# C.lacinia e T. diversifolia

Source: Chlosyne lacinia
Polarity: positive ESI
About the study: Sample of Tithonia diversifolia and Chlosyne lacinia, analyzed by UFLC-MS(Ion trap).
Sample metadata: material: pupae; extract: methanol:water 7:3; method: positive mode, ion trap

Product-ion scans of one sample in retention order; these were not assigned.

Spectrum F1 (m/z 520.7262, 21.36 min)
502.4252=100 184.1232=32 503.4878=12 185.1213=3

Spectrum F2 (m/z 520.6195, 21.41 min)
502.4404=100 184.1218=35 503.4813=13

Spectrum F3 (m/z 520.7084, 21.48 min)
502.4250=100 184.1262=28 503.4535=18

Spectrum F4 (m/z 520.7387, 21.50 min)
502.4340=100 184.1759=31 503.4101=11

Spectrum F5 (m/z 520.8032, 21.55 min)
502.4330=100 184.1546=33 503.4348=19

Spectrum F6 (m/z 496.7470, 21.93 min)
184.1826=100 478.4154=64 479.5172=15

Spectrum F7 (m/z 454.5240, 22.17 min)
436.3777=100 313.3512=64 393.3390=21

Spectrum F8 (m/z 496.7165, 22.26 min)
478.4653=100 184.1682=42 479.4534=13

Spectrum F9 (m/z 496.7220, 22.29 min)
478.4607=100 184.1439=48 479.4777=11

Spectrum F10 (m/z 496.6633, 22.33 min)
478.4403=100 184.1517=29 479.4373=16

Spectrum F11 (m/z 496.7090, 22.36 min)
478.4513=100 184.1625=35 479.4304=12

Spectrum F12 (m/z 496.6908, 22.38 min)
478.4217=100 184.1655=26 479.3915=14

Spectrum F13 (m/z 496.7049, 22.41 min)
478.4430=100 184.1452=31 479.4593=12 419.3897=4

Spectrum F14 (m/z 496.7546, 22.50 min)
478.4394=100 184.1624=23 479.3747=23

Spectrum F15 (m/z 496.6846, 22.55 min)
478.4179=100 184.1816=31 479.4463=22

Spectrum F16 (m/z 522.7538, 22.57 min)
184.1795=100 504.4541=59 505.4835=15

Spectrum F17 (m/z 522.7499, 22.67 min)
184.1845=100 504.4496=80 505.4031=13 505.5713=7

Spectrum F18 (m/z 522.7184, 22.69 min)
184.1370=100 504.4425=55 505.4815=12 185.2281=3

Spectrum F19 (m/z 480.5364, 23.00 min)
462.4021=100 339.3772=59 419.3188=13

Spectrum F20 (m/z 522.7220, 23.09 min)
504.4794=100 184.1712=39 505.4523=13

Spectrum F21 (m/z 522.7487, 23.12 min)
504.4416=100 184.1604=26 505.4138=19

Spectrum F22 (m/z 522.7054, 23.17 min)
504.4856=100 184.1622=22 505.4979=19

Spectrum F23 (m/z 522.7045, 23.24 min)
504.4634=100 184.1358=25 505.4344=11

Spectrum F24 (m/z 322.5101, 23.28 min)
304.3155=100 305.3052=92 200.2198=52 261.3155=44 177.1659=35 186.2213=28 266.3095=20 149.1609=16 240.2405=15 228.2019=13

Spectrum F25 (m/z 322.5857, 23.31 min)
214.2589=100 304.3326=90 261.3262=76 177.2297=75 240.2417=66 159.1482=46 305.3202=45 200.0977=41 223.2732=32 266.2760=32

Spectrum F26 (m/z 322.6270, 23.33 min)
304.3044=100 305.1920=49 261.3078=48 163.1795=35 238.0991=34 240.2717=31 214.2439=22 187.2222=20 173.1889=19 115.0858=15

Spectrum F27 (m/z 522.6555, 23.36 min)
504.4350=100 184.1809=51 505.4806=21

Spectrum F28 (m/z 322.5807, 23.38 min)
305.3390=100 200.2263=87 261.2506=81 233.2731=72 191.1995=68 145.0544=30 126.1166=26 214.1808=24 186.1167=23 159.0855=16

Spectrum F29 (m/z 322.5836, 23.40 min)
173.1257=100 261.2689=84 233.1895=55 305.3357=54 266.1795=38 237.2107=38 228.2418=35 121.1481=34 252.1795=33 165.1794=31

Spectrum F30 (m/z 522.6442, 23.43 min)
504.4302=100 184.1564=30 505.4800=18

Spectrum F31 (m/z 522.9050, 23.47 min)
504.4650=100 505.4634=29 184.1512=27 184.9226=3

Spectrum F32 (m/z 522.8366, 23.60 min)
504.4393=100 184.1463=38 505.4385=24

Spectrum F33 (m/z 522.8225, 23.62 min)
504.4127=100 184.1877=50 505.4133=15 446.3791=7 325.2637=4

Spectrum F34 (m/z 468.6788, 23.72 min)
450.3869=100 327.3712=38 407.3973=20

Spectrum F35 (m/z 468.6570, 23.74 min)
450.4008=100 327.3829=46 407.3176=12

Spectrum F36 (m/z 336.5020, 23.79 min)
261.2734=100 214.2151=21 187.2235=19 177.2206=18 242.2390=13 186.1844=11 200.2274=9 254.2991=9 266.1819=9 290.3492=8

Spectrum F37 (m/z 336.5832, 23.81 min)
261.2933=100 173.2256=18 252.2721=17 163.1958=15 214.2689=12 240.2468=10 290.3462=10 254.2298=9 215.2114=8 318.3732=8

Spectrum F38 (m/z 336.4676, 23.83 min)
159.1977=100 214.1994=67 318.3028=54 228.2885=49 173.1854=43 161.1755=39 240.2597=34 215.1989=31 254.2495=30 252.2840=29

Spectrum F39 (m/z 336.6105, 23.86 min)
261.3069=100 205.2413=14 226.2283=11 200.2378=11 186.1276=10 280.2583=8 234.2420=7 173.1741=7 212.2107=6 228.1522=6

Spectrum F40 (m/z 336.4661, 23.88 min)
243.2725=100 261.3167=80 214.1419=14 252.2043=11 233.2950=11 238.2003=10 266.2719=10 201.0709=9 128.0857=9 205.1805=8

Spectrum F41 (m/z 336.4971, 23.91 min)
261.3055=100 318.3499=28 254.2107=24 240.2856=18 214.2364=16 228.2431=15 173.2119=13 242.2377=8 234.1794=8 187.1721=7

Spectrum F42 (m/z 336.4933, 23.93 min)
261.3283=100 243.2970=68 177.1915=25 163.1790=22 240.3013=15 159.1724=13 300.1796=12 228.1956=12 187.2130=11 280.2214=10

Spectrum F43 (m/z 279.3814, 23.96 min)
219.1469=100 149.1109=68 205.1516=36 201.1601=12 222.9615=7 187.1800=6 263.1481=4 223.1724=4 261.1797=3

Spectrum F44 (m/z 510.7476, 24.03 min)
492.4659=100 184.1726=45 493.4849=28 185.1555=3

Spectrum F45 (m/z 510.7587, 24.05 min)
492.4775=100 184.1363=20 493.4867=15

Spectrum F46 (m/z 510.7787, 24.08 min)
492.4579=100 184.1545=45 493.4894=17 433.3672=3

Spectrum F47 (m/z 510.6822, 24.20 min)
492.4874=100 184.1696=27 493.4793=11

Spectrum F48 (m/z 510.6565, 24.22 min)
492.4963=100 184.1662=39 493.4732=11

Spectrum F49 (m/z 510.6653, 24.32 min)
492.4418=100 184.1439=25 493.4668=13

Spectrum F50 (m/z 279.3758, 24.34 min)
219.1195=100 149.1258=66 205.1161=18 201.1157=5

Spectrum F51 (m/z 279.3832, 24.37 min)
219.1111=100 149.0852=53 201.2088=17 205.1185=16 237.1707=4 261.2251=3

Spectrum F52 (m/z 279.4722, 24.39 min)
219.1077=100 149.0900=30 205.1650=14 201.1460=9 261.2108=5 163.1480=3 243.2073=3

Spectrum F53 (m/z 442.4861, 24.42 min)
182.1357=100 396.3632=36 165.1426=31 147.1745=12 261.3203=11 243.2606=9 187.2275=6 320.2448=6 348.3445=5 302.3045=4

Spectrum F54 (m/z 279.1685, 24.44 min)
219.1464=100 149.1068=63 243.2322=28 205.1207=28 261.3072=23 201.1079=15 167.1096=6 173.1547=5

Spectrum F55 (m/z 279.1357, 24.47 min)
219.1311=100 149.1319=42 243.2408=42 205.1424=16 244.1962=10 201.1106=9 159.1837=7 223.2476=6 188.2419=4 154.1169=3

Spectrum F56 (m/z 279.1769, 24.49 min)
261.2988=100 243.2778=85 219.1669=42 149.1341=28 244.3047=16 177.2154=15 205.1792=13 201.1598=13 262.3259=7 159.1880=4

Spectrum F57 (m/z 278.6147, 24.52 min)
243.2898=100 261.2908=89 173.2092=10 187.1999=9 219.2218=7 201.2065=6 260.3056=6 145.1846=4 165.2075=4 191.2333=4

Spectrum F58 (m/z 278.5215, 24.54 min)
261.2946=100 243.2900=81 163.2001=12 149.1847=10 177.1887=10 187.1883=10 205.2249=7 135.1343=7 156.2057=6 201.1794=6

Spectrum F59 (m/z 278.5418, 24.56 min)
243.2898=100 261.3205=97 163.1982=13 187.1864=13 173.1960=8 191.2021=7 165.1654=6 201.2048=6 233.2960=6 198.2400=4

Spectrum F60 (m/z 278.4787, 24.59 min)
261.3107=100 145.1769=8 196.2183=6 244.2117=4 191.1866=3

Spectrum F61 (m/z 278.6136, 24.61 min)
243.2811=100 261.2927=77 173.2228=8 187.2353=8 201.2312=8 149.1522=8 165.1767=7 205.2326=5 133.1185=5 194.1812=5

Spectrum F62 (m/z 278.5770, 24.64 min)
261.3053=100 243.2682=53 205.1886=11 135.1741=7 244.3042=7 175.1633=6 149.1257=6 145.1482=5 233.2890=4 194.1170=3

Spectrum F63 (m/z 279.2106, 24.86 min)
219.1487=100 149.1399=42 205.1483=25 201.1700=23 235.8044=9 222.1508=4 150.1459=4 172.9033=3

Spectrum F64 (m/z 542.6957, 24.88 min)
345.3611=100 277.2649=19 327.3736=15 423.2903=10 173.1322=9 279.3257=9 159.1670=9 191.1932=7 275.2596=7 261.2607=6

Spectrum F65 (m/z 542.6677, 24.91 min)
345.3819=100 277.3289=24 327.3365=19 299.2581=9 285.2566=8 239.3041=8 197.2114=8 173.1736=7 261.3240=6 251.2464=6

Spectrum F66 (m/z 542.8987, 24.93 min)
345.3814=100 279.3284=32 261.2499=15 277.2491=14 161.2006=14 346.3888=14 327.3835=13 203.2403=11 243.2107=11 189.2366=9

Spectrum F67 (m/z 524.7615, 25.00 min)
184.1590=100 506.4776=89 507.4895=13 185.1990=6

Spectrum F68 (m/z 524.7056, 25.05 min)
184.1540=100 506.4866=81 507.4842=13 506.7426=4

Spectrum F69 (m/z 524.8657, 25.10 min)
184.1717=100 506.5013=89 507.4993=11

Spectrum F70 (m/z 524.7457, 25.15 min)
184.1647=100 506.4704=73 507.4946=10

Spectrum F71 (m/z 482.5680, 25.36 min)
464.4393=100 341.3912=66 421.3457=12

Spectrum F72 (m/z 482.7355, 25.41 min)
464.4128=100 421.2860=13 342.3729=4

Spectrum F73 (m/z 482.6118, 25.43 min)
464.4196=100 341.3777=48 421.3346=13 310.3682=11

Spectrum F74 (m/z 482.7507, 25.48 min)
464.4031=100 421.3647=10 465.4826=6 342.3900=4

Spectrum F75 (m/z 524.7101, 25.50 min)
506.5034=100 184.1548=33 507.4910=15

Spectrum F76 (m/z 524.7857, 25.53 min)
506.4570=100 184.1687=39 507.4623=19

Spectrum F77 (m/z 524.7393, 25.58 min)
506.4435=100 184.1596=44 507.4778=18

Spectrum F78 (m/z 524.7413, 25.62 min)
506.4405=100 184.1538=28 507.5168=20

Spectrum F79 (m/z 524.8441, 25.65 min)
506.4771=100 507.4514=19 184.1501=15 447.3982=4

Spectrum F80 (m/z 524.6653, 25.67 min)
506.4361=100 184.1407=26 507.4801=15

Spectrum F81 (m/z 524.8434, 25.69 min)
506.4532=100 184.1665=26 507.4658=26

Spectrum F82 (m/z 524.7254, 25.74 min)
506.4867=100 184.1650=30 507.4787=23

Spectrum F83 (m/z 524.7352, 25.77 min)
506.4680=100 184.1592=25 507.4807=13

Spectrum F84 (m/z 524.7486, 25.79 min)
506.4617=100 184.1770=25 507.5252=17

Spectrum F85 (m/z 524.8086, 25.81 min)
506.4714=100 184.1562=29 507.4492=11

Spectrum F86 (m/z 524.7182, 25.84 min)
506.4866=100 507.5139=23 184.1232=17

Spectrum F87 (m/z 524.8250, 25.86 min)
506.4887=100 184.1680=29 507.5082=26

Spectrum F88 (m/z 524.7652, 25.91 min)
506.4761=100 184.1655=34 507.4874=18

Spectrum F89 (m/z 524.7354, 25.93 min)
506.4969=100 184.1716=46 507.4365=16 185.1552=3

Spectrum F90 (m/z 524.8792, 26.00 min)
506.4730=100 184.1828=26 507.5038=18 185.2019=4 506.8006=3

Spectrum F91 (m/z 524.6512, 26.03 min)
506.4713=100 184.1950=47 507.4424=10

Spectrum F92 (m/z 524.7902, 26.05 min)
506.4456=100 184.1553=30 507.4827=14

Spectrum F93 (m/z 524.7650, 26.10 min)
506.5102=100 184.1579=29 507.4925=17 447.4381=3

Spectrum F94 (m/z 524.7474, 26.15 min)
506.5140=100 184.1747=25 507.4681=19

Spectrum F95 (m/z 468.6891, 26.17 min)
450.4185=100 451.4501=22 425.4085=22 314.3894=4 426.3670=4 407.3960=3

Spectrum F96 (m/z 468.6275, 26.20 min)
450.4321=100 451.4650=43 425.4214=20 407.4865=13

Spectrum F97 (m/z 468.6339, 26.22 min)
450.4462=100 451.4554=50 425.4123=13 407.4057=4

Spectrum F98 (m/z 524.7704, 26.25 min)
506.4875=100 184.1970=31 507.4889=17

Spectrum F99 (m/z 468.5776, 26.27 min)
450.4368=100 451.4433=68 425.3569=23 407.4606=15 257.2884=5 283.1840=3

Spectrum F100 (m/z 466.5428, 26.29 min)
448.4456=100 313.3862=9 449.4381=8 423.3799=6
